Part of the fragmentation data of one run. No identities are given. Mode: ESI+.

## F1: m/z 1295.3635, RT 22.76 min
# intense [above 33% of base peak]
1261.0668
# moderate [8-33%]
355.0068, 356.0602, 356.9989, 429.0143, 430.0567, 504.9218, 1259.7634
# faint [below 8%]
281.0427, 281.9922, 286.2007, 326.8712, 340.9855, 342.0813, 370.0980, 371.0933, 414.9892, 431.0370, 445.0287, 503.0633, 504.0608, 891.2439, 1023.1027, 1038.7556, 1139.9025, 1243.8002, 1258.4539, 1261.7203, 1278.3094

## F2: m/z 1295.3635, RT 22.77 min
# intense [above 33% of base peak]
1259.9624
# moderate [8-33%]
340.9467, 354.9949, 356.0394, 428.9663, 430.0256, 503.0464, 1258.4698
# faint [below 8%]
267.0730, 281.0487, 281.9744, 298.9599, 428.0008, 445.1136, 446.0782, 503.9734, 577.0117, 578.1718, 1038.1753, 1243.3920, 1244.1410, 1260.6379

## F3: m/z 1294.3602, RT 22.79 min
# intense [above 33% of base peak]
355.0582, 429.0633, 502.9732, 1258.6855, 1259.3362
# moderate [8-33%]
280.9315, 285.0206, 324.9873, 341.0471, 359.1118, 371.0714, 576.9683, 1257.7399
# faint [below 8%]
326.8943, 443.1597, 445.2810, 583.2900, 592.8686, 649.0032, 650.1398, 667.1020, 725.1220, 741.2566, 815.3246, 853.2972, 854.9163, 1020.5966, 1021.2584, 1036.5444, 1232.1603, 1234.5155, 1243.2698, 1256.0687

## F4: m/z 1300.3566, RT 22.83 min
# intense [above 33% of base peak]
1263.8342, 1264.9237

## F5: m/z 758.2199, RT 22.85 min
# intense [above 33% of base peak]
149.0448, 221.0843, 281.0511, 299.0616, 341.0176, 355.0699, 359.0285, 415.0368
# moderate [8-33%]
147.0656, 207.0322, 225.0429, 239.0951, 285.0096, 326.9658, 344.9764, 429.0887
# faint [below 8%]
167.0557, 209.0119, 223.0639, 266.9989, 295.1036, 400.9854, 460.9506, 475.0038, 503.1060

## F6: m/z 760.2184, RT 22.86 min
# intense [above 33% of base peak]
149.0447, 221.0840, 281.0508, 282.0512, 283.0480, 299.0616, 300.0618, 301.0584, 341.0167, 342.0189, 343.0153, 355.0685, 359.0282, 415.0359, 417.0333
# moderate [8-33%]
147.0654, 150.0441, 151.0415, 167.0554, 207.0320, 222.0848, 223.0802, 225.0425, 227.0380, 239.0953, 285.0101, 326.9649, 344.9726, 356.0700, 357.0671, 360.0294, 361.0251, 416.0381, 429.0921, 431.0854, 476.9984

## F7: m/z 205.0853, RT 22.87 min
# intense [above 33% of base peak]
148.9891
# moderate [8-33%]
104.0617, 105.0700, 187.1339
# faint [below 8%]
177.2021

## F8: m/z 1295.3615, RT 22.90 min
# intense [above 33% of base peak]
340.9781, 356.1208, 1259.1880, 1261.1949
# moderate [8-33%]
355.0587, 429.0052, 431.1628, 445.1268, 446.1783, 531.4374, 669.2784, 716.2393, 933.8893, 948.4077, 990.1149, 1026.1805, 1260.5269, 1279.9493
# faint [below 8%]
295.1758, 314.9638, 328.9653, 343.1062, 503.2700, 519.9466, 577.2916, 726.0960, 874.8205, 961.3563, 1110.9487, 1238.9978, 1242.1783, 1278.1285

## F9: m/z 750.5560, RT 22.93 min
# intense [above 33% of base peak]
663.3920, 690.5822, 692.4810, 715.5416, 731.6969, 732.7693, 733.5477
# moderate [8-33%]
299.2496, 312.2714, 464.4489, 585.5377, 607.4343, 620.2320, 631.6311, 646.7087, 652.5650, 664.6768, 665.5634, 669.5133, 684.0504, 687.3483, 689.9261, 691.6001, 697.6295, 704.4707, 706.9215, 714.4273, 718.5450, 723.7080
# faint [below 8%]
277.1880, 353.1250, 587.9994, 618.5574, 626.6519, 660.7008, 688.6747

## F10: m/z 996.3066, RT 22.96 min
# intense [above 33% of base peak]
341.0058, 355.0974, 371.0146, 429.1046, 445.0774, 519.0261
# moderate [8-33%]
251.0985, 266.9070, 281.0175, 284.9701, 325.0309, 358.9934, 503.0489, 936.0673, 977.9528, 978.8781
# faint [below 8%]
241.0587, 249.1239, 268.2464, 269.0088, 297.3325, 299.0691, 415.0661, 891.4234, 893.8082, 895.9019, 903.5621, 907.8239, 908.9659, 911.3269, 917.7365, 933.9279, 935.1958, 937.8600, 949.6122, 951.0556

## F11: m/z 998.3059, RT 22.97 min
# intense [above 33% of base peak]
267.0654, 341.0913, 342.1029, 355.1774, 356.1425, 357.1342, 371.2026, 372.1568, 373.0339, 429.1080, 430.1259, 431.1824, 445.1392, 446.1591, 447.0618, 979.8303
# moderate [8-33%]
249.1258, 251.0613, 267.9822, 281.1882, 325.1374, 327.1833, 343.2342, 416.1832, 519.1845, 519.9684, 521.2048, 896.0247, 909.8843, 910.9424, 913.5227, 923.9521, 937.8812, 939.7400, 963.0264, 980.8798

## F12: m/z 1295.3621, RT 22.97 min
# intense [above 33% of base peak]
281.1339, 356.2043, 804.7966, 807.8607, 963.0201, 1208.6667, 1209.9454, 1252.0876, 1260.1420, 1278.0469
# moderate [8-33%]
429.3128, 504.0419, 626.5643, 737.8889, 783.4328, 864.8508, 918.5453, 979.8034, 1032.0516, 1038.0784, 1043.1825, 1065.6639, 1068.8214, 1107.0123, 1107.9788, 1120.9108, 1125.5804, 1165.7612, 1172.6707, 1181.1021, 1213.6007, 1223.1144, 1234.1238, 1236.5662, 1241.2616, 1277.0900

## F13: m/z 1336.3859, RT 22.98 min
# intense [above 33% of base peak]
473.0084, 649.2736, 725.5115, 936.5463, 1150.1307, 1277.0483, 1319.6877, 1329.0029
# moderate [8-33%]
415.0714, 696.6769, 709.0370, 761.2471, 788.5842, 857.2122, 867.8236, 917.6733, 955.4783, 970.8561, 988.5194, 989.4114, 1010.4436, 1050.7228, 1088.6859, 1092.6893, 1100.6862, 1138.4166, 1186.9531, 1207.6575, 1241.4583, 1275.1279, 1276.3207, 1281.9692, 1290.9771, 1300.9584, 1307.0238, 1318.5626

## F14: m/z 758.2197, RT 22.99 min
# intense [above 33% of base peak]
149.0447, 221.0842, 281.0509, 299.0613, 341.0173, 355.0696, 359.0283, 415.0364
# moderate [8-33%]
147.0655, 207.0320, 225.0427, 239.0948, 285.0092, 326.9655, 344.9761, 429.0880
# faint [below 8%]
167.0552, 223.0635, 266.9987, 295.1033, 324.9858, 400.9846, 460.9505, 475.0025, 503.1071

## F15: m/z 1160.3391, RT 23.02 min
# intense [above 33% of base peak]
429.0701, 472.3064, 719.5253, 731.3886, 812.6392, 851.4565, 945.6409, 1073.6282, 1076.4977, 1079.5378, 1100.8715, 1126.8857, 1142.7719, 1143.7555
# moderate [8-33%]
276.9324, 292.2361, 384.3673, 481.4752, 497.2830, 499.0724, 503.8409, 825.2713, 829.9275, 876.7604, 1005.2662, 1072.8245, 1084.5509, 1086.9572, 1088.0819, 1090.7826, 1101.7723, 1103.2670, 1115.3715, 1126.1234, 1132.6259, 1152.5510

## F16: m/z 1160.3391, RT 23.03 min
# intense [above 33% of base peak]
311.2300, 827.7151, 1017.7245, 1048.3740, 1059.8628, 1075.4977, 1082.5193, 1099.8656, 1100.9064, 1102.1044, 1114.8654, 1116.4760, 1142.0642, 1146.5897, 1147.4764, 1154.4109
# moderate [8-33%]
503.1407, 573.8108, 725.7889, 736.9046, 792.1294, 869.0538, 897.7319, 898.7248, 927.9056, 949.9304, 952.1595, 1015.7042, 1024.4596, 1028.6880, 1046.9139, 1070.2765, 1072.1934, 1074.5229, 1077.9919, 1111.7036

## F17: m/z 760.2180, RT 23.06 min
# intense [above 33% of base peak]
149.0446, 221.0841, 225.0425, 281.0509, 282.0514, 283.0478, 299.0614, 341.0174, 343.0152, 355.0693, 359.0283, 361.0259, 417.0348
# moderate [8-33%]
147.0655, 150.0431, 151.0415, 184.0731, 207.0318, 222.0847, 223.0793, 227.0389, 239.0952, 285.0096, 287.0085, 300.0616, 301.0584, 326.9646, 342.0182, 344.9785, 356.0702, 357.0674, 360.0280, 415.0367, 416.0375, 431.0854, 477.0017

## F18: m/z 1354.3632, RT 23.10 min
# intense [above 33% of base peak]
326.0634, 341.0334, 355.1554, 429.1149, 563.0734, 638.2505, 983.0204, 1270.6680, 1320.1942
# moderate [8-33%]
385.2889, 415.0081, 430.2515, 475.0480, 476.1560, 504.0757, 564.0278, 622.9690, 633.3657, 662.2269, 726.1855, 727.3068, 786.0527, 869.8235, 1043.8990, 1184.8965, 1219.5802, 1223.1465, 1253.6923, 1257.8401, 1262.4047, 1295.1648, 1317.5465, 1319.2251, 1321.9014, 1336.7339, 1337.7605

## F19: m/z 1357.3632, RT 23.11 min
# intense [above 33% of base peak]
341.0559, 355.0260, 371.1246, 429.1013, 490.0043, 504.0035, 564.2101, 768.7198, 1272.7711, 1321.4974, 1338.9070
# moderate [8-33%]
326.0874, 341.7946, 430.0350, 431.0168, 460.9259, 502.9849, 639.1555, 699.1631, 875.4251, 909.8755, 999.4727, 1008.9983, 1011.6241, 1031.2953, 1046.3896, 1132.6416, 1174.9688, 1183.0485, 1187.2449, 1270.0557, 1270.7205, 1271.9451, 1301.7983, 1316.6786, 1339.8250

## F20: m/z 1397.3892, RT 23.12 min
# intense [above 33% of base peak]
856.7791, 915.5530, 1092.8837, 1145.8013, 1361.4810, 1378.9812, 1379.7991
# moderate [8-33%]
357.0981, 359.1386, 563.3232, 668.5779, 770.2375, 871.0885, 910.9341, 946.8459, 964.8872, 985.5352, 993.9358, 1010.7836, 1035.7579, 1052.8748, 1090.2330, 1116.7081, 1245.2867, 1265.8181, 1266.9709, 1324.8069, 1332.3698, 1333.6995
# faint [below 8%]
521.3177, 744.2519, 1026.0569, 1064.7037, 1323.0833

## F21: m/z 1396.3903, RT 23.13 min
# intense [above 33% of base peak]
585.5941, 914.1246, 925.6995, 928.3383, 932.2334, 1059.2489, 1083.7418, 1311.5032, 1319.9119, 1352.0591, 1379.2927, 1380.0117
# moderate [8-33%]
548.2693, 553.8524, 581.3135, 614.4625, 909.6697, 994.9736, 1018.0526, 1114.8817, 1143.7677, 1161.6025, 1193.9714, 1278.9843, 1291.7042, 1305.9836, 1338.2744, 1350.1460, 1352.7001, 1359.5509, 1363.9504, 1365.1241, 1377.4999, 1378.2385
# faint [below 8%]
401.2450, 1032.9047

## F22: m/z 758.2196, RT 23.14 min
# intense [above 33% of base peak]
149.0447, 221.0841, 281.0508, 299.0612, 341.0172, 355.0694, 359.0281, 415.0363
# moderate [8-33%]
147.0654, 207.0319, 225.0426, 239.0947, 285.0095, 326.9652, 344.9758, 429.0879
# faint [below 8%]
167.0553, 184.0733, 223.0636, 266.9987, 295.1025, 324.9874, 400.9839, 475.0025, 503.1090

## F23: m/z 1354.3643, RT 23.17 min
# intense [above 33% of base peak]
355.1072, 401.0356, 429.0609, 563.1232, 637.1941, 1318.9871, 1336.2355
# moderate [8-33%]
341.0802, 371.0587, 385.0988, 415.0385, 475.0830, 489.0485, 537.4630, 548.9489, 771.7629, 943.9882, 1053.9735, 1081.7921, 1092.1862, 1116.0229, 1142.4951, 1182.0231, 1183.8770, 1192.9207, 1222.0424, 1266.2596, 1268.8247, 1269.7144, 1279.9091, 1293.9611, 1295.0150, 1320.2340, 1325.4633, 1334.0422, 1337.0143

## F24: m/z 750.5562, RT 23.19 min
# intense [above 33% of base peak]
663.4937, 690.6321, 692.5402, 715.6109, 732.6445, 733.5702
# moderate [8-33%]
417.2319, 420.9670, 478.1891, 494.4111, 553.0273, 561.6541, 575.4564, 614.0789, 620.4958, 626.6991, 650.4984, 652.7347, 664.5366, 665.4348, 669.2334, 676.2485, 685.6152, 687.5395, 689.2686, 689.8763, 714.7146, 723.7611, 731.7523, 742.5035, 743.3882
# faint [below 8%]
227.1431, 322.2229, 430.2643, 452.8904, 686.8649

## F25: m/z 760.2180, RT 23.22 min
# intense [above 33% of base peak]
149.0446, 221.0841, 225.0428, 281.0506, 282.0509, 283.0479, 299.0614, 341.0174, 343.0149, 355.0690, 359.0284, 417.0337
# moderate [8-33%]
147.0653, 151.0411, 184.0724, 207.0322, 222.0848, 223.0797, 239.0957, 285.0092, 300.0612, 301.0592, 326.9659, 342.0175, 344.9753, 346.9718, 356.0696, 357.0674, 360.0284, 361.0256, 415.0370, 416.0366, 429.0873, 431.0864, 476.9994
# faint [below 8%]
226.0430

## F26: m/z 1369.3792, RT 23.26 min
# intense [above 33% of base peak]
355.1035, 429.1171, 1334.6030, 1335.2863
# moderate [8-33%]
281.0577, 324.9229, 341.0844, 356.0441, 357.1216, 430.0789, 431.0425, 446.0765, 503.2271, 504.1163, 577.1859, 1333.8843
# faint [below 8%]
282.0793, 282.9688, 299.0168, 315.8302, 342.1139, 373.1356, 415.0391, 415.9653, 505.3219, 579.0753, 658.4345, 874.9199, 925.7827, 1023.1093, 1059.6572, 1096.9288, 1113.1685, 1263.3719, 1319.0332

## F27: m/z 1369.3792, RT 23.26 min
# intense [above 33% of base peak]
428.9892, 1333.5914, 1334.3352
# moderate [8-33%]
324.9708, 341.0326, 341.9646, 355.0283, 356.1584, 429.9503, 445.0401, 503.1671, 504.1451, 901.4573, 1317.9883, 1332.4623
# faint [below 8%]
280.9900, 309.8860, 326.8602, 356.9696, 371.1017, 416.0824, 502.4031, 577.0453, 577.9381, 651.0677, 740.9012, 742.0482, 874.1516, 1046.7769, 1095.1178, 1111.0704, 1251.0582, 1283.7010, 1309.3029, 1331.3685, 1350.1542

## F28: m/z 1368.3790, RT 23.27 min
# intense [above 33% of base peak]
354.9413, 428.9861, 1332.4061, 1333.1078
# moderate [8-33%]
280.9893, 324.9226, 340.9346, 371.0973, 445.1283, 503.0300, 577.0093, 1316.9567, 1331.4102
# faint [below 8%]
414.9542, 501.3761, 650.9328, 816.5490, 1037.7703, 1104.7123, 1196.6987, 1230.6644, 1260.5764, 1309.7119, 1350.2825

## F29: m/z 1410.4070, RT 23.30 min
# intense [above 33% of base peak]
443.3086, 666.9943, 858.8328, 911.5507, 1055.6788, 1153.3453, 1222.1431, 1327.7443, 1358.1067, 1366.0612, 1369.7883, 1373.5359
# moderate [8-33%]
995.6683, 1062.2422

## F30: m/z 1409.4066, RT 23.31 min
# intense [above 33% of base peak]
1391.0953, 1392.1840
# moderate [8-33%]
532.2832, 735.6266, 745.0366, 904.3157, 910.0580, 955.2926, 980.3032, 1102.6146, 1124.2604, 1212.0647, 1223.2675, 1240.1476, 1345.6121, 1357.6017, 1364.9877, 1370.3890, 1373.3395, 1377.8910
# faint [below 8%]
389.3602, 791.8716, 1276.8785

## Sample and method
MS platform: LTQ Velos ETD
Method: LC-MS/MS lipidomics positive mode
Run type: blank
Data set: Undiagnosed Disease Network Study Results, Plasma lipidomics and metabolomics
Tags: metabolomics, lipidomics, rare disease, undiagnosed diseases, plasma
